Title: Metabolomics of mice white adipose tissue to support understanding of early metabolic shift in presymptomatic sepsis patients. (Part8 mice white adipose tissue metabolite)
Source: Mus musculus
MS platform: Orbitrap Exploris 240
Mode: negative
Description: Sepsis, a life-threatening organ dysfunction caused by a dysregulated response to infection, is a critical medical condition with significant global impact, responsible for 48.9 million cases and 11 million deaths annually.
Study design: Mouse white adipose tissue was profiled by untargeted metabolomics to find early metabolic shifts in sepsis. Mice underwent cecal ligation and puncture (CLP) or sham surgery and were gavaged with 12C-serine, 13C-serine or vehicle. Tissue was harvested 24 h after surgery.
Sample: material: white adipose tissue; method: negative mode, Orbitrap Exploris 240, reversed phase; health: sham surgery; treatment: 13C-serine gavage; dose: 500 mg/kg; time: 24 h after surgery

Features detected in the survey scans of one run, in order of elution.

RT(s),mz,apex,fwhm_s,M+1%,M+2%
383,498.341,5.1e4,2,-,-
383,364.188,1.4e5,3,-,-
383,327.135,1.3e5,3,-,-
383,401.204,6.0e4,3,-,-
383,394.199,5.7e4,3,-,-
384,344.219,5.1e4,3,-,-
384,948.955,4.4e4,3,-,-
385,274.120,1.0e5,2,-,-
385,619.274,5.7e4,3,-,-
385,201.077,4.4e4,4,-,-
385,245.887,4.2e4,12,-,-
385,375.021,1.7e5,3,-,-
385,330.034,1.7e5,3,-,-
385,401.988,1.6e5,3,-,-
385,377.019,1.5e5,3,-,-
385,304.131,1.3e5,3,-,-
385,403.984,9.8e4,3,-,-
385,389.017,7.9e4,3,-,-
385,300.193,6.7e4,3,-,-
385,441.113,6.7e4,3,-,-
385,417.112,6.4e4,3,-,-
385,303.119,5.6e4,3,-,-
385,473.119,4.9e4,3,-,-
385,389.106,4.0e4,3,-,-
386,919.978,8.3e4,3,-,-
386,836.453,7.9e4,3,78,-
387,542.331,1.8e5,3,-,-
387,689.411,1.3e5,3,-,-
387,456.181,1.2e5,2,-,-
387,862.457,2.5e5,3,93,-
387,438.073,1.8e5,3,-,-
387,407.144,1.4e5,3,-,-
387,428.044,1.2e5,3,-,-
387,393.076,8.7e4,3,-,-
387,383.047,8.7e4,3,-,-
387,418.016,8.0e4,3,-,-
387,361.138,5.1e4,3,-,-
387,513.268,4.1e4,3,-,-
388,232.119,2.0e5,3,-,-
388,314.209,1.4e5,4,-,-
